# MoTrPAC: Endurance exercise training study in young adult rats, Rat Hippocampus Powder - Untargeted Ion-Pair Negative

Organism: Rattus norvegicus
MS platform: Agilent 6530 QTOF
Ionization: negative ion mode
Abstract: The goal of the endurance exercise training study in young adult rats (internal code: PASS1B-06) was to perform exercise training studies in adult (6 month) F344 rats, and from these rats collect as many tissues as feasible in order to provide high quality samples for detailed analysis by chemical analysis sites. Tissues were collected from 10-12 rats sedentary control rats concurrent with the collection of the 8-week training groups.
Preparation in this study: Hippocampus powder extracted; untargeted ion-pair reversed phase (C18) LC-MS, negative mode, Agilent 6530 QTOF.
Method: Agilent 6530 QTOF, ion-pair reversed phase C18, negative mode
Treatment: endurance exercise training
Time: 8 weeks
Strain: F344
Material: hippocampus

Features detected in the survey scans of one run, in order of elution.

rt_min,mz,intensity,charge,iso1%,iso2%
0.16,520.975,9.3e2,-,-,-
0.23,518.955,9.5e2,-,-,-
0.26,550.884,1.2e3,-,-,-
0.26,540.972,1.2e3,-,-,-
0.29,310.203,1.8e3,-,-,-
0.34,698.929,9.7e2,-,-,-
0.34,572.943,9.4e2,-,-,-
0.39,492.949,9.3e2,-,-,-
0.41,1155.976,3.1e3,-,-,-
0.41,119.037,1.7e3,-,-,-
0.41,1157.972,1.3e3,-,-,-
0.41,143.991,9.3e2,-,-,-
0.43,1037.931,4.6e3,1,33,-
0.43,1062.017,3.4e3,-,-,-
0.48,692.914,1.1e3,-,-,-
0.48,656.953,9.4e2,-,-,-
0.51,694.905,9.4e2,-,-,-
0.53,574.958,1.2e3,-,-,-
0.54,576.940,1.1e3,-,-,-
0.61,510.938,1.1e3,-,-,-
0.61,596.953,1.1e3,-,-,-
0.63,440.969,1.1e3,-,-,-
0.64,534.922,1.2e3,-,-,-
0.64,658.940,1.0e3,-,-,-
0.66,632.953,9.8e2,-,-,-
0.68,600.955,9.7e2,-,-,-
0.68,632.884,9.6e2,-,-,-
0.69,556.970,1.7e3,-,-,-
0.69,392.964,9.7e2,-,-,-
0.74,552.884,1.2e3,-,-,-
0.81,534.919,1.3e3,-,-,-
0.83,558.964,1.1e3,-,-,-
0.84,656.961,9.7e2,-,-,-
0.89,618.925,9.9e2,-,-,-
1.03,692.936,2.4e3,-,-,-
1.04,486.030,2.1e3,-,-,-
1.09,1146.942,3.9e3,-,-,-
1.09,649.048,3.6e3,-,-,-
1.09,982.935,2.8e3,-,-,-
1.09,1160.929,2.1e3,-,-,-
1.11,618.963,4.6e3,-,-,-
1.11,1023.933,4.5e3,-,-,-
1.11,1039.909,4.2e3,-,-,-
1.11,1196.931,4.1e3,1,60,-
1.11,1041.911,4.0e3,-,-,-
1.11,1064.939,4.0e3,-,-,-
1.11,1096.897,4.0e3,1,85,-
1.11,943.998,3.7e3,-,-,-
1.11,983.934,3.7e3,-,-,-
1.11,1038.846,3.7e3,-,-,-
1.11,1107.006,3.6e3,-,-,-
1.11,1164.423,3.6e3,2,153,-
1.11,998.911,3.5e3,-,-,-
1.11,1130.411,3.4e3,1,98,68
1.11,1171.414,3.4e3,1,114,73
1.11,748.896,3.4e3,-,-,-
1.11,1123.983,3.3e3,-,-,-
1.11,405.025,3.2e3,-,-,-
1.11,1081.417,3.2e3,2,165,-
1.11,1047.904,3.2e3,-,-,-
1.11,1122.422,3.1e3,1,103,80
1.11,942.917,3.1e3,-,-,-
1.11,1115.433,3.1e3,2,106,-
1.11,846.879,3.1e3,-,-,-
1.11,1181.899,2.9e3,-,-,-
1.11,1195.934,2.9e3,-,-,-
1.11,1163.425,2.9e3,-,-,-
1.11,1033.426,2.8e3,-,-,-
1.11,941.925,2.7e3,-,-,-
1.11,950.912,2.6e3,-,-,-
1.11,1041.422,2.6e3,-,-,-
1.11,650.913,2.6e3,-,-,-
1.11,1089.411,2.6e3,1,104,-
1.11,1066.443,2.6e3,-,-,-
1.11,536.956,2.6e3,-,-,-
1.11,934.938,2.5e3,-,-,-
1.11,241.007,2.4e3,-,-,-
1.11,1025.440,2.3e3,2,161,-
1.11,897.016,2.2e3,-,-,-
1.11,944.861,2.1e3,-,-,-
1.11,1189.443,2.0e3,-,-,-
1.13,159.000,3.9e3,-,-,-
1.13,1098.949,3.9e3,-,-,-
1.13,1124.850,3.8e3,-,-,-
1.13,1156.434,3.3e3,-,-,-
1.13,1145.892,3.0e3,-,-,-
1.13,1179.404,2.6e3,-,-,-
1.13,1026.004,2.6e3,-,-,-
1.13,1048.955,2.5e3,-,-,-
1.13,748.033,2.0e3,-,-,-
1.13,1147.438,1.7e3,-,-,-
1.23,278.982,4.0e3,-,-,-
1.23,410.127,3.5e3,-,-,-
1.23,286.978,2.6e3,-,-,-
1.23,316.117,2.2e3,-,-,-
1.23,242.080,1.6e3,-,-,-
1.23,271.004,1.5e3,-,-,-
1.24,1098.221,3.6e3,-,-,-
1.26,753.074,1.8e3,-,-,-
1.26,394.107,1.4e3,-,-,-
1.28,466.124,3.1e3,-,-,-
1.28,364.093,2.7e3,-,-,-
1.28,993.309,1.5e3,-,-,-
1.29,726.217,3.1e3,-,-,-
1.29,601.201,2.7e3,-,-,-
1.29,470.133,2.1e3,-,-,-
1.31,1073.394,3.2e3,1,53,-
1.31,1193.619,2.2e3,-,-,-
1.31,869.393,1.1e3,-,-,-
1.31,487.177,9.7e2,-,-,-
1.33,407.201,2.2e3,-,-,-
1.33,669.339,2.0e3,-,-,-
1.33,277.060,1.6e3,-,-,-
1.33,669.204,1.3e3,-,-,-
1.33,1057.419,1.2e3,-,-,-
1.33,1063.480,1.0e3,-,-,-
1.33,628.176,9.8e2,-,-,-
1.34,589.263,2.5e3,-,-,-
1.34,692.294,2.3e3,-,-,-
1.34,796.284,2.1e3,-,-,-
1.34,539.198,1.7e3,-,-,-
1.34,1080.455,1.2e3,-,-,-
1.34,472.178,1.1e3,-,-,-
1.36,283.114,3.4e3,-,-,-
1.36,676.320,1.9e3,-,-,-
1.38,307.073,2.1e3,-,-,-
1.39,637.214,4.1e3,-,-,-
1.39,196.029,1.4e3,-,-,-
1.39,425.145,1.3e3,-,-,-
1.41,1060.270,4.3e3,-,-,-
1.41,506.143,3.4e3,-,-,-
1.41,899.186,2.9e3,1,26,-
1.41,830.229,2.5e3,1,28,-
1.41,1040.205,2.5e3,1,27,-
1.41,242.080,2.3e3,-,-,-
1.41,941.232,1.8e3,-,-,-
1.41,694.139,1.8e3,-,-,-
1.41,689.208,1.8e3,-,-,-
1.41,1082.252,1.6e3,-,-,-
1.41,890.249,1.6e3,-,-,-
1.41,553.119,1.2e3,-,-,-
1.41,774.140,1.1e3,-,-,-
1.43,78.960,4.4e3,-,-,-
1.43,1018.224,4.1e3,-,-,-
1.43,1112.268,3.2e3,-,-,-
1.43,971.248,3.1e3,1,34,-
1.43,563.068,3.1e3,-,-,-
1.43,835.159,2.7e3,-,-,-
1.43,422.050,2.4e3,-,-,-
1.43,1159.239,2.3e3,-,-,-
1.43,1181.226,1.9e3,-,-,-
1.43,998.159,1.7e3,-,-,-
1.43,915.158,1.6e3,-,-,-
1.43,857.138,1.6e3,-,-,-
1.43,976.177,1.4e3,-,-,-
1.43,566.165,1.4e3,-,-,-
1.43,985.124,1.2e3,-,-,-
1.43,116.072,1.2e3,-,-,-
1.43,1155.145,1.0e3,-,-,-
1.43,873.110,9.6e2,-,-,-
1.44,303.013,4.1e3,-,-,-
1.44,925.106,3.2e3,-,-,-
1.44,1108.171,2.3e3,1,33,32
1.44,1197.194,1.2e3,-,-,-
1.44,1139.177,1.2e3,-,-,-
1.44,1056.176,1.1e3,-,-,-
1.44,1098.219,1.0e3,-,-,-
1.46,627.098,4.4e3,-,-,-
1.46,1066.124,3.7e3,1,30,-
1.46,1092.202,3.3e3,1,32,-
1.46,951.183,3.0e3,1,30,-
1.46,643.069,2.9e3,-,-,-
1.46,931.118,2.3e3,-,-,-
1.46,810.165,2.2e3,1,36,-
1.46,982.993,1.5e3,-,-,-
1.46,973.165,1.3e3,-,-,-
1.46,993.229,1.2e3,-,-,-
1.46,848.114,9.7e2,-,-,-
1.47,1088.107,2.8e3,-,-,-
1.47,947.087,2.4e3,1,39,-
1.47,806.070,1.9e3,-,-,-
1.47,1104.074,1.3e3,-,-,-
1.47,989.135,1.2e3,-,-,-
1.47,649.080,1.2e3,-,-,-
1.47,173.009,9.9e2,-,-,-
1.49,967.154,1.9e3,1,42,-
1.49,1130.152,1.5e3,-,-,-
1.49,1114.182,1.3e3,1,50,-
1.49,502.051,1.2e3,-,-,-
1.49,910.137,1.1e3,-,-,-
1.49,1094.118,1.0e3,-,-,-
1.51,1072.136,2.4e3,1,34,-
1.51,174.041,2.2e3,-,-,-
1.51,1110.089,1.6e3,-,-,-
1.51,318.988,1.6e3,-,-,-
1.51,826.136,1.3e3,-,-,-
1.51,1134.247,1.1e3,-,-,-
1.51,963.059,1.0e3,-,-,-
1.51,1146.126,9.6e2,-,-,-
1.51,1007.104,9.5e2,-,-,-
1.52,784.088,3.8e3,-,-,-
1.52,669.146,1.8e3,-,-,-
1.52,943.076,1.2e3,-,-,-
1.54,314.028,3.6e3,1,18,-
1.54,790.099,1.8e3,-,-,-
1.54,1192.173,1.8e3,-,-,-
1.54,486.080,1.5e3,-,-,-
1.54,769.119,1.5e3,-,-,-
1.54,965.058,1.3e3,-,-,-
1.54,1148.121,1.2e3,-,-,-
1.54,1150.217,1.2e3,-,-,-
1.54,628.101,1.1e3,-,-,-
1.54,1068.121,1.0e3,-,-,-
1.54,705.090,9.9e2,-,-,-
1.54,965.998,9.4e2,-,-,-
1.56,909.135,4.5e3,-,-,-
1.56,986.126,3.8e3,1,29,-
1.56,982.019,1.5e3,-,-,-
1.56,1009.103,1.1e3,-,-,-
1.57,883.059,3.1e3,-,-,-
1.57,1127.142,3.0e3,-,-,-
1.57,1106.076,1.6e3,-,-,-
1.57,1084.093,1.5e3,-,-,-
1.57,901.025,1.2e3,-,-,-
1.59,1024.076,2.4e3,1,33,-
1.59,1042.047,1.5e3,-,-,-
1.59,802.059,1.1e3,-,-,-
1.59,781.992,1.1e3,-,-,-
1.61,726.070,4.3e3,-,-,-
1.61,867.089,4.2e3,-,-,-
1.61,1008.108,3.5e3,-,-,-
1.61,460.004,3.4e3,-,-,-
1.61,601.022,3.0e3,-,-,-
1.61,1046.060,2.6e3,1,27,-
1.61,1171.108,2.4e3,-,-,-
1.61,1165.095,2.4e3,1,34,-
1.61,764.024,2.4e3,1,26,-
1.61,889.071,2.3e3,-,-,-
1.61,801.978,1.5e3,-,-,-
1.61,1062.028,1.5e3,-,-,-
1.61,760.007,1.4e3,-,-,-
1.61,618.991,1.2e3,-,-,-
1.61,1079.995,9.6e2,-,-,-
1.62,585.051,3.7e3,-,-,-
1.62,742.041,3.0e3,-,-,-
1.62,1187.079,2.7e3,1,30,-
1.62,1030.090,2.6e3,-,-,-
1.62,905.041,2.3e3,1,32,-
1.62,748.052,2.1e3,-,-,-
1.62,1068.043,1.7e3,-,-,-
1.62,911.054,1.5e3,-,-,-
1.62,1064.028,1.2e3,1,43,-
1.62,944.990,1.0e3,-,-,-
1.62,923.008,1.0e3,-,-,-
1.62,779.993,9.9e2,-,-,-
1.64,623.004,2.6e3,-,-,-
1.64,607.034,2.1e3,-,-,-
1.64,927.023,2.0e3,-,-,-
1.64,466.014,1.7e3,-,-,-
1.64,1193.091,1.3e3,-,-,-
1.64,969.070,1.3e3,-,-,-
1.64,942.994,1.3e3,-,-,-
1.64,921.011,1.2e3,-,-,-
1.64,1105.998,1.0e3,-,-,-
1.64,770.034,9.4e2,-,-,-
1.66,239.938,2.7e3,-,-,-
1.66,383.097,2.6e3,-,-,-
1.66,786.004,1.8e3,-,-,-
1.66,1090.023,1.3e3,-,-,-
1.66,1052.075,1.3e3,-,-,-
1.66,481.988,1.3e3,-,-,-
1.66,1084.011,1.1e3,-,-,-
1.66,949.003,9.5e2,-,-,-
1.67,644.985,1.6e3,-,-,-
1.67,807.987,1.0e3,-,-,-
1.71,243.062,2.5e3,-,-,-
1.72,111.020,2.7e3,-,-,-
1.72,145.062,9.7e2,-,-,-
1.74,222.081,1.2e3,-,-,-
1.76,59.015,1.0e3,-,-,-
1.77,319.077,1.9e3,-,-,-
1.77,645.998,1.2e3,-,-,-
1.77,375.135,1.1e3,-,-,-
1.77,563.995,1.0e3,-,-,-
1.79,230.047,2.7e3,-,-,-
1.79,388.036,1.5e3,-,-,-
1.79,477.065,1.4e3,-,-,-
1.79,488.012,1.3e3,-,-,-
1.79,581.969,9.4e2,-,-,-
1.81,233.022,1.7e3,-,-,-
1.81,653.019,9.6e2,-,-,-
1.81,491.019,9.4e2,-,-,-
1.82,148.044,1.8e3,-,-,-
1.84,141.017,2.5e3,-,-,-
1.84,470.038,1.7e3,-,-,-
1.84,464.022,9.5e2,-,-,-
1.84,568.015,9.3e2,-,-,-
1.86,483.990,1.2e3,-,-,-
1.87,143.992,1.4e3,-,-,-
1.87,146.966,1.0e3,-,-,-
1.89,640.970,1.1e3,-,-,-
1.89,738.948,1.1e3,-,-,-
1.91,556.973,1.7e3,1,34,59
1.91,505.000,9.5e2,-,-,-
1.92,538.997,1.6e3,-,-,-
1.92,574.950,1.5e3,-,-,-
1.94,474.968,1.4e3,-,-,-
1.94,516.959,1.0e3,-,-,-
1.97,479.006,1.9e3,-,-,-
1.97,620.997,1.4e3,-,-,-
1.97,381.011,1.3e3,-,-,-
1.97,982.991,1.3e3,-,-,-
1.97,1051.947,1.2e3,-,-,-
1.97,576.940,1.1e3,-,-,-
1.99,955.972,1.5e3,-,-,-
1.99,638.974,1.3e3,-,-,-
1.99,492.959,1.2e3,-,-,-
1.99,1079.940,9.8e2,-,-,-
2.01,397.007,2.8e3,-,-,-
2.01,321.019,1.5e3,-,-,-
2.01,572.970,1.5e3,-,-,-
2.01,416.977,1.4e3,-,-,-
2.01,561.009,1.2e3,-,-,-
2.02,217.003,2.4e3,-,-,-
2.02,293.052,2.3e3,-,-,-
2.02,456.996,1.5e3,-,-,-
2.02,490.971,1.5e3,-,-,-
2.02,473.020,1.2e3,-,-,-
2.02,299.006,1.0e3,-,-,-
2.04,234.958,2.2e3,-,-,-
2.04,463.012,1.9e3,-,-,-
2.04,250.973,1.6e3,-,-,-
2.04,496.979,1.6e3,-,-,-
2.04,533.040,1.3e3,-,-,-
2.04,656.962,1.1e3,-,-,-
2.04,408.961,1.1e3,-,-,-
2.04,632.958,9.4e2,-,-,-
2.06,480.986,1.8e3,-,-,-
2.06,545.014,1.4e3,-,-,-
2.06,374.992,1.3e3,-,-,-
2.06,375.022,1.3e3,-,-,-
2.06,562.988,1.2e3,-,-,-
2.06,498.980,1.2e3,-,-,-
2.06,720.976,1.2e3,-,-,-
2.06,580.984,1.2e3,-,-,-
2.06,510.935,1.1e3,-,-,-
2.07,621.002,1.4e3,-,-,-
2.07,59.014,1.1e3,-,-,-
2.07,558.971,1.1e3,-,-,-
2.09,983.004,1.1e3,-,-,-
2.14,216.855,1.8e3,-,-,-
2.16,598.134,9.5e2,-,-,-
2.17,534.094,1.0e3,-,-,-
2.19,180.067,3.1e3,-,-,-
2.19,333.143,2.4e3,-,-,-
2.19,634.061,1.0e3,-,-,-
2.21,480.202,2.3e3,-,-,-
2.21,568.226,1.9e3,-,-,-
2.21,486.221,1.9e3,-,-,-
2.21,530.185,1.9e3,-,-,-
2.21,562.209,1.5e3,-,-,-
2.21,215.065,9.5e2,-,-,-
2.22,491.133,2.1e3,-,-,-
2.22,409.129,1.8e3,-,-,-
2.22,325.042,1.6e3,-,-,-
2.22,250.952,1.5e3,-,-,-
2.22,612.186,1.3e3,-,-,-
2.22,497.149,1.3e3,-,-,-
2.22,415.146,1.2e3,-,-,-
2.22,644.208,1.2e3,-,-,-
2.22,124.008,1.1e3,-,-,-
2.22,236.003,9.9e2,-,-,-
2.24,599.144,1.4e3,-,-,-
2.26,573.133,1.3e3,-,-,-
2.27,687.162,1.3e3,-,-,-
2.27,692.073,1.1e3,-,-,-
2.27,480.984,9.4e2,-,-,-
2.29,528.068,1.5e3,-,-,-
2.29,470.056,1.4e3,-,-,-
2.29,710.043,1.2e3,-,-,-
2.31,424.138,1.8e3,-,-,-
2.31,288.077,1.4e3,-,-,-
2.31,446.065,1.0e3,-,-,-
2.31,698.092,1.0e3,-,-,-
2.32,452.083,2.3e3,-,-,-
2.32,212.091,2.1e3,-,-,-
2.32,552.058,2.0e3,-,-,-
2.32,370.080,1.8e3,-,-,-
2.32,611.176,1.5e3,-,-,-
2.32,616.080,1.1e3,-,-,-
2.32,570.138,9.3e2,-,-,-
2.34,605.159,2.1e3,-,-,-
2.34,560.146,1.9e3,-,-,-
2.34,132.924,1.1e3,-,-,-
2.34,540.100,1.1e3,-,-,-
2.34,744.196,9.8e2,-,-,-
2.36,359.150,4.1e3,-,-,-
2.36,441.154,3.6e3,-,-,-
2.36,130.945,2.8e3,-,-,-
2.36,649.192,2.1e3,-,-,-
